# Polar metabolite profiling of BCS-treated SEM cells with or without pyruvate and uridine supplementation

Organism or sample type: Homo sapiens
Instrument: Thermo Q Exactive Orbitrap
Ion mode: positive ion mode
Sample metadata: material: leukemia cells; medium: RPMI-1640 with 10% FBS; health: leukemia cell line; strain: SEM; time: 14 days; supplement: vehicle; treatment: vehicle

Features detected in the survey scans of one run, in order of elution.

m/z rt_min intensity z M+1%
213.094 9.64 5.7e4 - -
135.101 9.67 5.3e5 - -
146.165 9.67 4.1e5 - -
133.060 9.67 4.0e5 - -
537.040 9.67 3.5e5 1 17
85.028 9.67 3.2e5 - -
89.054 9.67 2.6e5 - -
479.129 9.67 1.9e5 - -
242.076 9.67 1.7e5 - -
219.097 9.67 1.6e5 - -
333.175 9.67 1.4e5 - -
260.075 9.67 1.3e5 - -
75.031 9.67 1.1e5 - -
319.078 9.67 1.0e5 - -
570.120 9.67 9.1e4 - -
647.453 9.67 8.3e4 - -
234.096 9.67 8.0e4 - -
340.025 9.69 4.5e5 - -
130.010 9.69 2.0e5 - -
198.052 9.69 1.6e5 - -
444.377 9.69 1.3e5 - -
211.056 9.69 1.1e5 - -
380.165 9.69 7.7e4 - -
227.033 9.69 7.0e4 - -
144.982 9.72 3.5e5 - -
538.133 9.72 2.9e5 - -
194.084 9.72 1.4e5 - -
158.165 9.72 8.4e4 - -
148.096 9.72 8.2e4 - -
290.268 9.72 6.4e4 - -
264.046 9.74 4.2e5 - -
516.150 9.74 2.4e5 - -
161.164 9.74 2.3e5 - -
187.080 9.74 1.8e5 - -
298.095 9.74 1.6e5 - -
129.138 9.74 1.3e5 - -
361.088 9.74 1.3e5 - -
184.057 9.77 4.1e5 - -
80.973 9.77 2.5e5 - -
264.054 9.77 1.6e5 - -
150.127 9.77 1.0e5 - -
446.066 9.77 8.2e4 - -
86.096 9.79 5.6e5 - -
104.107 9.79 3.8e5 - -
582.207 9.79 2.9e5 - -
187.126 9.79 2.8e5 - -
250.987 9.79 1.9e5 - -
166.062 9.79 1.8e5 - -
178.122 9.79 1.7e5 - -
172.152 9.79 1.6e5 - -
572.183 9.79 1.5e5 - -
160.133 9.79 1.1e5 - -
168.122 9.79 1.0e5 - -
425.042 9.79 1.0e5 - -
134.117 9.79 9.6e4 - -
663.449 9.79 9.3e4 - -
113.071 9.79 8.4e4 - -
166.026 9.79 8.4e4 - -
71.073 9.82 3.1e5 - -
263.049 9.82 2.8e5 - -
270.147 9.82 2.2e5 - -
186.052 9.82 2.1e5 - -
91.783 9.82 1.2e5 - -
176.055 9.82 8.5e4 - -
237.169 9.82 8.4e4 - -
74.023 9.82 7.5e4 - -
88.039 9.84 2.6e5 - -
207.058 9.84 1.7e5 - -
190.199 9.84 1.6e5 - -
92.046 9.84 1.1e5 - -
461.357 9.84 1.1e5 - -
112.039 9.84 1.1e5 - -
71.072 9.84 1.1e5 - -
345.103 9.84 9.9e4 - -
369.116 9.87 1.9e5 - -
159.185 9.87 1.6e5 - -
353.121 9.87 1.2e5 - -
70.065 9.87 6.7e4 - -
122.096 9.89 3.9e5 - -
184.010 9.89 2.0e5 - -
398.079 9.89 1.7e5 - -
76.457 9.89 8.8e4 - -
893.173 9.89 7.3e4 - -
161.128 9.89 5.2e4 - -
691.131 9.92 5.7e5 1 29
710.110 9.92 5.4e5 - -
76.458 9.92 1.5e5 - -
95.101 9.92 1.4e5 - -
193.142 9.92 1.2e5 - -
610.177 9.92 8.4e4 - -
116.107 9.92 6.8e4 - -
133.085 9.92 5.9e4 - -
89.071 9.92 4.5e4 - -
128.143 9.94 3.9e5 - -
321.052 9.94 2.7e5 - -
146.980 9.94 1.7e5 - -
313.142 9.94 1.5e5 - -
143.154 9.94 1.1e5 - -
158.154 9.97 3.4e5 - -
336.138 9.97 1.6e5 - -
172.071 9.97 1.2e5 - -
198.148 9.97 8.0e4 - -
181.122 9.97 7.0e4 - -
460.201 9.97 6.5e4 - -
505.362 9.97 5.4e4 - -
475.092 9.99 3.9e5 1 30
306.074 9.99 3.8e5 - -
530.053 9.99 1.7e5 - -
376.024 9.99 1.4e5 - -
149.059 9.99 1.3e5 - -
132.102 9.99 1.1e5 - -
491.088 9.99 1.0e5 - -
272.999 9.99 8.8e4 - -
140.010 9.99 6.9e4 - -
117.091 9.99 6.8e4 - -
126.265 9.99 6.6e4 - -
309.128 9.99 5.3e4 - -
329.060 9.99 4.5e4 - -
184.143 10.02 2.2e5 - -
378.066 10.02 1.0e5 - -
177.033 10.02 8.4e4 - -
271.103 10.02 6.9e4 - -
222.112 10.02 6.8e4 - -
139.075 10.02 6.8e4 - -
102.127 10.04 3.1e5 - -
543.024 10.04 1.3e5 - -
716.150 10.04 1.2e5 - -
106.050 10.04 7.6e4 - -
380.097 10.04 7.4e4 - -
452.320 10.04 6.4e4 - -
172.097 10.04 6.1e4 - -
134.081 10.04 5.2e4 - -
120.065 10.07 4.5e5 - -
250.999 10.07 1.0e5 - -
310.111 10.07 9.8e4 - -
532.438 10.07 7.5e4 - -
200.164 10.07 6.8e4 - -
328.123 10.07 6.8e4 - -
302.085 10.07 6.6e4 - -
647.453 10.07 6.6e4 - -
295.210 10.07 6.4e4 - -
478.097 10.07 5.4e4 - -
123.080 10.07 5.4e4 - -
464.370 10.07 5.0e4 - -
127.123 10.07 4.9e4 - -
86.096 10.09 2.2e5 - -
196.060 10.09 1.6e5 - -
195.003 10.09 1.4e5 - -
448.045 10.09 1.3e5 - -
214.071 10.09 9.8e4 - -
499.061 10.09 8.1e4 - -
164.055 10.09 7.7e4 - -
416.091 10.09 5.9e4 - -
314.146 10.09 5.8e4 - -
398.067 10.09 3.8e4 - -
338.340 10.12 8.6e4 - -
280.101 10.12 7.1e4 - -
72.044 10.12 6.7e4 - -
294.081 10.12 6.1e4 - -
416.078 10.12 6.0e4 - -
253.066 10.12 5.9e4 - -
664.452 10.12 5.6e4 - -
352.319 10.12 5.4e4 - -
167.068 10.12 5.4e4 - -
155.129 10.12 5.3e4 - -
459.068 10.14 4.4e5 1 25
489.113 10.14 2.5e5 - -
342.041 10.14 1.3e5 - -
611.095 10.14 1.2e5 - -
235.056 10.14 1.1e5 - -
181.083 10.14 9.0e4 - -
172.116 10.14 8.5e4 - -
431.070 10.14 7.8e4 - -
290.268 10.14 6.8e4 - -
758.211 10.14 4.6e4 - -
241.059 10.14 4.2e4 - -
205.081 10.17 4.9e5 - -
450.017 10.17 4.7e5 1 9
224.076 10.17 4.0e5 - -
174.039 10.17 3.5e5 - -
320.107 10.17 3.0e5 - -
255.008 10.17 1.4e5 - -
202.180 10.17 9.9e4 - -
156.029 10.17 9.3e4 - -
178.070 10.17 9.0e4 - -
415.078 10.17 9.0e4 - -
451.048 10.17 8.7e4 - -
213.159 10.17 8.7e4 - -
410.071 10.17 7.2e4 - -
433.037 10.17 7.0e4 - -
680.471 10.17 6.8e4 - -
228.071 10.17 6.6e4 - -
146.044 10.17 6.5e4 - -
434.332 10.17 6.0e4 - -
129.018 10.17 6.0e4 - -
256.029 10.17 5.4e4 - -
249.000 10.17 4.8e4 - -
110.060 10.17 4.2e4 - -
660.039 10.17 4.1e4 - -
302.049 10.17 4.1e4 - -
179.063 10.17 3.8e4 - -
321.091 10.19 5.7e5 - -
132.065 10.19 4.8e5 - -
258.109 10.19 4.8e5 - -
84.044 10.19 4.0e5 - -
277.102 10.19 3.8e5 - -
249.107 10.19 3.0e5 - -
324.091 10.19 2.6e5 - -
322.075 10.19 2.6e5 - -
133.060 10.19 2.4e5 - -
446.092 10.19 2.0e5 - -
295.112 10.19 1.8e5 - -
296.096 10.19 1.8e5 - -
216.086 10.19 1.8e5 - -
303.081 10.19 1.7e5 - -
232.081 10.19 1.7e5 - -
260.076 10.19 1.6e5 - -
171.076 10.19 1.3e5 - -
323.106 10.19 1.3e5 - -
296.063 10.19 1.3e5 - -
173.055 10.19 1.3e5 - -
247.092 10.19 1.2e5 - -
86.096 10.19 1.2e5 - -
337.029 10.19 1.2e5 - -
340.085 10.19 1.1e5 - -
257.076 10.19 1.1e5 - -
642.027 10.19 1.1e5 - -
337.086 10.19 1.1e5 - -
259.091 10.19 1.0e5 - -
855.055 10.19 1.0e5 - -
206.065 10.19 9.3e4 - -
128.034 10.19 9.1e4 - -
436.064 10.19 8.9e4 - -
194.084 10.19 8.8e4 - -
239.066 10.19 8.7e4 - -
263.086 10.19 8.6e4 - -
284.196 10.19 8.6e4 - -
491.031 10.19 8.4e4 - -
721.500 10.19 8.1e4 - -
160.133 10.19 7.8e4 - -
276.070 10.19 7.8e4 - -
187.180 10.19 7.4e4 - -
287.086 10.19 7.0e4 - -
185.091 10.19 6.8e4 - -
427.085 10.19 6.7e4 - -
209.076 10.19 6.7e4 - -
132.076 10.19 6.3e4 - -
200.128 10.19 5.3e4 - -
328.010 10.19 5.2e4 - -
167.154 10.19 5.0e4 - -
209.153 10.19 4.9e4 - -
471.998 10.19 4.9e4 - -
237.196 10.19 4.8e4 - -
97.028 10.19 4.7e4 - -
129.066 10.19 4.5e4 - -
215.016 10.19 3.8e4 - -
212.043 10.22 1.6e5 - -
348.068 10.22 1.6e5 - -
131.034 10.22 1.0e5 - -
965.091 10.22 9.5e4 - -
126.055 10.22 9.1e4 - -
414.058 10.22 8.0e4 - -
190.034 10.22 6.5e4 - -
87.104 10.22 6.1e4 - -
315.057 10.22 5.1e4 - -
274.273 10.22 4.9e4 - -
154.086 10.22 4.7e4 - -
451.117 10.22 3.8e4 - -
293.097 10.24 5.0e5 1 15
191.066 10.24 4.9e5 - -
186.062 10.24 4.3e5 - -
141.040 10.24 3.0e5 - -
422.034 10.24 2.1e5 - -
253.104 10.24 1.4e5 - -
646.039 10.24 1.0e5 - -
791.146 10.24 8.9e4 - -
152.056 10.24 5.6e4 - -
422.108 10.24 5.5e4 - -
225.071 10.24 4.3e4 - -
325.075 10.24 4.1e4 - -
274.040 10.24 3.8e4 - -
297.240 10.24 3.8e4 - -
144.065 10.27 3.9e5 - -
405.007 10.27 2.8e5 - -
230.065 10.27 2.6e5 - -
168.065 10.27 2.1e5 - -
298.076 10.27 1.9e5 - -
652.048 10.27 1.9e5 1 24
625.109 10.27 1.8e5 - -
260.052 10.27 1.3e5 - -
360.112 10.27 1.3e5 - -
301.065 10.27 1.0e5 - -
208.044 10.27 1.0e5 - -
912.157 10.27 6.0e4 - -
237.107 10.27 4.8e4 - -
457.302 10.27 4.8e4 - -
307.064 10.27 4.4e4 - -
89.071 10.27 3.8e4 - -
340.026 10.29 5.5e5 1 12
319.075 10.29 3.7e5 1 15
615.148 10.29 1.9e5 1 27
255.064 10.29 1.2e5 - -
322.016 10.29 1.2e5 - -
426.988 10.29 7.7e4 - -
431.382 10.29 5.0e4 - -
96.044 10.29 4.9e4 - -
171.101 10.29 4.3e4 - -
181.122 10.29 4.2e4 - -
123.099 10.29 4.1e4 - -
722.503 10.29 3.8e4 - -
350.070 10.32 2.3e5 - -
324.057 10.32 1.6e5 - -
393.289 10.32 6.5e4 - -
332.059 10.32 6.3e4 - -
138.091 10.32 4.9e4 - -
397.123 10.32 4.3e4 - -
174.998 10.34 5.0e4 - -
365.067 10.37 1.9e5 - -
597.997 10.37 9.7e4 1 33
424.087 10.37 6.5e4 - -
141.018 10.37 5.1e4 - -
319.086 10.37 4.1e4 - -
88.112 10.39 2.7e5 - -
757.079 10.39 2.5e5 1 32
277.102 10.39 2.0e5 - -
276.118 10.39 1.6e5 - -
235.092 10.39 1.1e5 - -
249.045 10.39 7.4e4 - -
289.054 10.39 6.4e4 - -
365.080 10.39 5.0e4 - -
248.123 10.39 5.0e4 - -
339.101 10.39 4.2e4 - -
779.062 10.39 3.8e4 - -
277.138 10.44 9.9e4 - -
164.103 10.44 9.5e4 - -
414.075 10.44 7.2e4 - -
347.165 10.44 6.0e4 - -
213.048 10.44 4.3e4 - -
190.992 10.44 4.0e4 - -
209.003 10.47 1.4e5 - -
252.992 10.47 7.8e4 - -
274.974 10.47 4.8e4 - -
204.050 10.47 3.9e4 - -
187.071 10.49 8.0e4 - -
349.052 10.49 6.3e4 - -
204.134 10.49 4.7e4 - -
137.045 10.49 4.4e4 - -
390.062 10.52 1.0e5 - -
146.165 10.54 2.9e5 - -
232.140 10.54 1.7e5 - -
129.138 10.54 8.5e4 - -
176.139 10.54 5.4e4 - -
142.086 10.54 4.2e4 - -
243.058 10.54 3.8e4 - -
221.076 10.57 2.4e5 - -
142.026 10.57 8.7e4 - -
243.964 10.57 4.2e4 - -
221.003 10.57 4.0e4 - -
89.107 10.60 7.9e4 - -
268.102 10.60 4.0e4 - -
262.102 10.62 1.5e5 1 26
164.084 10.62 6.4e4 - -
110.071 10.62 6.4e4 - -
130.122 10.62 5.4e4 - -
214.032 10.65 1.8e5 - -
250.050 10.65 6.3e4 - -
335.072 10.67 3.8e5 1 10
184.064 10.67 1.8e5 - -
245.112 10.67 1.3e5 - -
357.054 10.67 1.1e5 - -
233.026 10.67 9.1e4 - -
387.068 10.67 7.2e4 - -
402.031 10.67 5.9e4 - -
307.025 10.67 5.5e4 - -
297.002 10.67 4.4e4 - -
164.091 10.67 4.3e4 - -
232.042 10.70 5.7e5 1 6
234.076 10.70 3.2e5 1 8
281.029 10.70 2.9e5 - -
248.087 10.70 2.5e5 - -
290.145 10.70 2.4e5 - -
184.081 10.70 1.5e5 - -
184.080 10.70 1.4e5 - -
475.093 10.70 1.2e5 - -
383.114 10.70 1.2e5 - -
391.100 10.70 1.0e5 - -
243.026 10.70 8.8e4 - -
285.092 10.70 8.5e4 - -
319.159 10.70 7.6e4 - -
283.018 10.70 7.0e4 - -
386.990 10.70 6.9e4 - -
868.129 10.70 6.2e4 - -
386.144 10.70 5.6e4 - -
365.008 10.70 5.5e4 - -
134.044 10.70 5.2e4 - -
184.138 10.70 4.6e4 - -
385.002 10.70 4.5e4 - -
156.042 10.70 4.1e4 - -
319.019 10.70 4.0e4 - -
260.043 10.70 4.0e4 - -
